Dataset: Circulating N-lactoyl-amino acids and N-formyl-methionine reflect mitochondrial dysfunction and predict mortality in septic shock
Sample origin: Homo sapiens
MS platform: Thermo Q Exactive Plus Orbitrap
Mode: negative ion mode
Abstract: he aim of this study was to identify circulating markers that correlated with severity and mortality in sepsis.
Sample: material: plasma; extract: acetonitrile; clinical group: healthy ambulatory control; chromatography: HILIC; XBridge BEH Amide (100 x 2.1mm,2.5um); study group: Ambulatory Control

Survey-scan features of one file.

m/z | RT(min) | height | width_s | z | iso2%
565.017 | 3.98 | 6.0e4 | 5 | - | -
143.021 | 3.98 | 5.2e4 | 14 | - | -
190.879 | 3.98 | 4.9e4 | 5 | - | -
134.918 | 3.98 | 4.7e4 | 6 | - | -
248.838 | 3.98 | 4.4e4 | 5 | - | -
192.876 | 3.98 | 4.1e4 | 5 | - | -
272.883 | 3.98 | 3.9e4 | 5 | - | -
234.887 | 3.98 | 3.7e4 | 5 | - | -
94.005 | 3.98 | 3.6e4 | 19 | - | -
507.058 | 4.00 | 2.9e5 | 7 | 1 | -
131.071 | 4.00 | 1.5e5 | 10 | - | -
74.962 | 4.00 | 1.1e5 | 9 | - | -
127.001 | 4.00 | 1.0e5 | 14 | - | -
195.041 | 4.00 | 8.6e4 | 5 | - | -
76.959 | 4.00 | 4.8e4 | 5 | - | -
222.937 | 4.00 | 4.5e4 | 5 | - | -
100.986 | 4.00 | 3.1e4 | 6 | - | -
209.046 | 4.02 | 4.7e5 | 6 | - | -
119.947 | 4.02 | 2.6e5 | 27 | - | -
209.013 | 4.02 | 2.3e5 | 5 | - | -
261.008 | 4.02 | 1.0e5 | 10 | - | -
181.009 | 4.02 | 7.1e4 | 6 | - | -
223.020 | 4.02 | 3.5e4 | 6 | - | -
243.018 | 4.04 | 8.7e5 | 5 | - | -
539.250 | 4.04 | 7.8e5 | 6 | - | -
319.000 | 4.04 | 3.3e5 | 8 | - | -
242.035 | 4.04 | 1.9e5 | 9 | 2 | -
182.032 | 4.04 | 1.9e5 | 12 | - | -
215.067 | 4.04 | 1.6e5 | 6 | - | -
378.956 | 4.04 | 1.1e5 | 6 | - | -
376.959 | 4.04 | 1.0e5 | 5 | - | -
121.944 | 4.04 | 1.0e5 | 25 | - | -
116.934 | 4.04 | 5.3e4 | 15 | - | -
188.056 | 4.06 | 8.8e5 | 6 | - | -
483.060 | 4.06 | 7.3e5 | 5 | 1 | -
429.154 | 4.06 | 6.9e5 | 6 | 1 | -
147.030 | 4.06 | 6.6e5 | 11 | - | -
505.042 | 4.06 | 6.4e5 | 5 | 1 | -
94.039 | 4.06 | 6.3e5 | 5 | - | -
149.045 | 4.06 | 5.2e5 | 6 | - | -
116.051 | 4.06 | 5.1e5 | 6 | - | -
239.059 | 4.06 | 5.0e5 | 5 | - | -
487.113 | 4.06 | 4.5e5 | 7 | 1 | -
315.042 | 4.06 | 4.4e5 | 8 | - | -
137.024 | 4.06 | 3.7e5 | 6 | - | -
407.172 | 4.06 | 3.4e5 | 5 | - | -
443.156 | 4.06 | 3.1e5 | 8 | 1 | -
220.976 | 4.06 | 2.7e5 | 4 | - | -
277.015 | 4.06 | 2.6e5 | 6 | - | -
320.997 | 4.06 | 2.5e5 | 7 | - | -
204.080 | 4.06 | 1.9e5 | 7 | - | -
308.078 | 4.06 | 1.4e5 | 4 | - | -
288.060 | 4.06 | 1.4e5 | 8 | - | -
371.105 | 4.06 | 1.0e5 | 11 | - | -
231.077 | 4.06 | 7.8e4 | 7 | - | -
285.086 | 4.08 | 5.7e5 | 11 | 1 | -
291.996 | 4.08 | 4.6e5 | 13 | - | -
288.986 | 4.08 | 4.0e5 | 12 | - | -
273.986 | 4.08 | 3.6e5 | 10 | - | -
270.975 | 4.08 | 2.6e5 | 6 | - | -
351.110 | 4.08 | 2.4e5 | 8 | - | -
247.063 | 4.08 | 2.1e5 | 6 | - | -
235.045 | 4.08 | 1.9e5 | 8 | - | -
283.030 | 4.08 | 1.7e5 | 9 | - | -
283.119 | 4.08 | 1.7e5 | 6 | - | -
291.000 | 4.08 | 1.7e5 | 9 | - | -
196.008 | 4.08 | 1.5e5 | 9 | - | -
303.011 | 4.08 | 1.4e5 | 5 | - | -
138.037 | 4.08 | 1.3e5 | 6 | - | -
343.044 | 4.08 | 1.2e5 | 12 | - | -
279.012 | 4.08 | 1.0e5 | 11 | - | -
272.989 | 4.08 | 8.3e4 | 9 | - | -
220.045 | 4.08 | 6.6e4 | 10 | - | -
131.035 | 4.10 | 8.4e5 | 7 | - | -
227.032 | 4.10 | 8.3e5 | 6 | - | -
93.039 | 4.10 | 7.2e5 | 6 | - | -
277.074 | 4.10 | 7.1e5 | 8 | - | -
171.027 | 4.10 | 6.0e5 | 13 | - | -
118.031 | 4.10 | 5.9e5 | 10 | - | -
74.024 | 4.10 | 5.5e5 | 6 | - | -
367.151 | 4.10 | 4.7e5 | 6 | - | -
149.993 | 4.10 | 1.7e5 | 10 | - | -
135.027 | 4.10 | 1.4e5 | 7 | - | -
183.041 | 4.10 | 1.1e5 | 6 | - | -
307.067 | 4.10 | 1.0e5 | 13 | - | -
272.098 | 4.10 | 9.8e4 | 8 | - | -
269.979 | 4.10 | 9.0e4 | 10 | - | -
259.013 | 4.10 | 7.7e4 | 12 | - | -
339.055 | 4.10 | 6.8e4 | 7 | - | -
425.147 | 4.12 | 8.7e5 | 6 | 1 | -
280.084 | 4.12 | 8.5e5 | 8 | - | -
147.045 | 4.12 | 8.0e5 | 8 | 1 | -
246.075 | 4.12 | 6.4e5 | 6 | - | -
359.080 | 4.12 | 5.8e5 | 8 | - | -
71.014 | 4.12 | 5.0e5 | 6 | - | -
221.012 | 4.12 | 4.5e5 | 5 | - | -
130.051 | 4.12 | 3.4e5 | 6 | - | -
195.066 | 4.12 | 3.3e5 | 5 | - | -
279.088 | 4.12 | 3.0e5 | 7 | - | -
92.518 | 4.12 | 2.5e5 | 7 | - | -
196.048 | 4.12 | 2.4e5 | 6 | - | -
402.124 | 4.12 | 2.2e5 | 7 | - | -
390.144 | 4.12 | 2.2e5 | 5 | - | -
91.555 | 4.12 | 2.2e5 | 6 | - | -
424.151 | 4.12 | 2.1e5 | 6 | - | -
335.115 | 4.12 | 2.0e5 | 7 | - | -
238.055 | 4.12 | 2.0e5 | 14 | - | -
344.135 | 4.12 | 1.9e5 | 3 | - | -
117.034 | 4.12 | 1.8e5 | 12 | - | -
276.077 | 4.12 | 1.8e5 | 8 | - | -
147.066 | 4.12 | 1.5e5 | 13 | - | -
89.485 | 4.12 | 1.3e5 | 7 | - | -
220.022 | 4.12 | 1.0e5 | 6 | - | -
399.113 | 4.12 | 1.0e5 | 8 | - | -
233.155 | 4.12 | 9.9e4 | 10 | - | -
133.014 | 4.12 | 9.1e4 | 9 | - | -
327.129 | 4.12 | 8.6e4 | 6 | - | -
367.089 | 4.12 | 8.4e4 | 14 | - | -
276.085 | 4.12 | 6.5e4 | 6 | - | -
207.077 | 4.14 | 7.0e5 | 6 | - | -
117.056 | 4.14 | 4.7e5 | 7 | - | -
115.020 | 4.14 | 4.6e5 | 12 | - | -
222.030 | 4.14 | 4.6e5 | 7 | - | -
176.002 | 4.14 | 4.0e5 | 6 | - | -
356.070 | 4.14 | 3.6e5 | 8 | - | -
427.161 | 4.14 | 3.1e5 | 7 | - | -
196.082 | 4.14 | 2.2e5 | 3 | - | -
209.067 | 4.14 | 2.0e5 | 8 | - | -
245.064 | 4.14 | 1.7e5 | 9 | - | -
267.108 | 4.14 | 1.7e5 | 7 | - | -
114.024 | 4.14 | 1.5e5 | 8 | - | -
304.033 | 4.14 | 1.4e5 | 6 | - | -
146.061 | 4.14 | 1.3e5 | 8 | - | -
265.036 | 4.14 | 1.1e5 | 3 | - | -
84.029 | 4.14 | 9.0e4 | 12 | - | -
275.036 | 4.14 | 6.8e4 | 14 | - | -
200.061 | 4.16 | 8.3e5 | 6 | - | -
205.078 | 4.16 | 7.0e5 | 5 | - | -
202.068 | 4.16 | 4.8e5 | 5 | - | -
185.043 | 4.16 | 3.2e5 | 7 | - | -
215.073 | 4.16 | 2.6e5 | 4 | - | -
160.040 | 4.16 | 2.1e5 | 13 | - | -
250.073 | 4.16 | 2.0e5 | 14 | - | -
334.043 | 4.16 | 1.6e5 | 10 | - | -
220.070 | 4.16 | 8.7e4 | 4 | - | -
146.983 | 4.16 | 8.1e4 | 12 | - | -
125.036 | 4.16 | 5.8e4 | 13 | - | -
471.244 | 4.18 | 1.6e5 | 5 | - | -
132.027 | 4.18 | 1.4e5 | 14 | - | -
144.045 | 4.18 | 1.0e5 | 14 | - | -
331.033 | 4.18 | 8.8e4 | 8 | - | -
287.990 | 4.18 | 7.0e4 | 5 | - | -
627.375 | 4.18 | 5.8e4 | 8 | - | -
327.067 | 4.18 | 3.3e4 | 5 | - | -
427.218 | 4.20 | 4.1e5 | 5 | - | -
116.972 | 4.20 | 3.8e5 | 30 | - | -
118.969 | 4.20 | 1.4e5 | 14 | - | -
187.038 | 4.20 | 8.8e4 | 7 | - | -
118.041 | 4.20 | 6.1e4 | 24 | - | -
378.242 | 4.20 | 5.1e4 | 9 | - | -
383.192 | 4.22 | 5.2e5 | 5 | - | -
290.068 | 4.22 | 3.1e5 | 5 | - | -
221.006 | 4.22 | 3.0e5 | 8 | - | -
287.058 | 4.22 | 2.4e5 | 4 | - | -
173.057 | 4.22 | 1.5e5 | 5 | - | -
74.962 | 4.22 | 9.3e4 | 31 | - | -
127.040 | 4.22 | 6.0e4 | 8 | - | -
134.054 | 4.22 | 5.9e4 | 8 | - | -
265.075 | 4.22 | 5.6e4 | 13 | - | -
136.041 | 4.22 | 5.4e4 | 11 | - | -
171.139 | 4.22 | 5.3e4 | 51 | - | -
97.030 | 4.22 | 4.8e4 | 8 | - | -
213.078 | 4.22 | 4.0e4 | 24 | - | -
88.049 | 4.22 | 3.4e4 | 11 | - | -
139.051 | 4.22 | 3.1e4 | 8 | - | -
116.072 | 4.24 | 7.1e5 | 5 | - | -
103.004 | 4.24 | 6.4e5 | 27 | - | -
339.166 | 4.24 | 5.2e5 | 5 | - | -
223.097 | 4.24 | 3.6e5 | 5 | - | -
186.077 | 4.24 | 3.6e5 | 6 | - | -
158.082 | 4.24 | 3.1e5 | 7 | - | -
99.009 | 4.24 | 3.0e5 | 6 | - | -
159.077 | 4.24 | 2.2e5 | 5 | - | -
294.156 | 4.24 | 2.1e5 | 5 | - | -
174.017 | 4.24 | 1.8e5 | 5 | - | -
146.966 | 4.24 | 1.6e5 | 18 | - | -
115.921 | 4.24 | 9.5e4 | 16 | - | -
245.111 | 4.24 | 8.0e4 | 5 | - | -
228.064 | 4.24 | 7.7e4 | 5 | - | -
249.078 | 4.24 | 7.0e4 | 7 | - | -
267.091 | 4.24 | 4.8e4 | 13 | - | -
135.045 | 4.24 | 4.7e4 | 17 | - | -
134.047 | 4.24 | 4.5e4 | 23 | - | -
160.842 | 4.24 | 4.0e4 | 11 | - | -
122.036 | 4.24 | 3.5e4 | 35 | - | -
212.090 | 4.26 | 8.3e5 | 6 | 1 | -
131.084 | 4.26 | 4.6e5 | 6 | - | -
151.061 | 4.26 | 3.1e5 | 6 | - | -
170.080 | 4.26 | 3.1e5 | 5 | - | -
295.140 | 4.26 | 2.8e5 | 6 | - | -
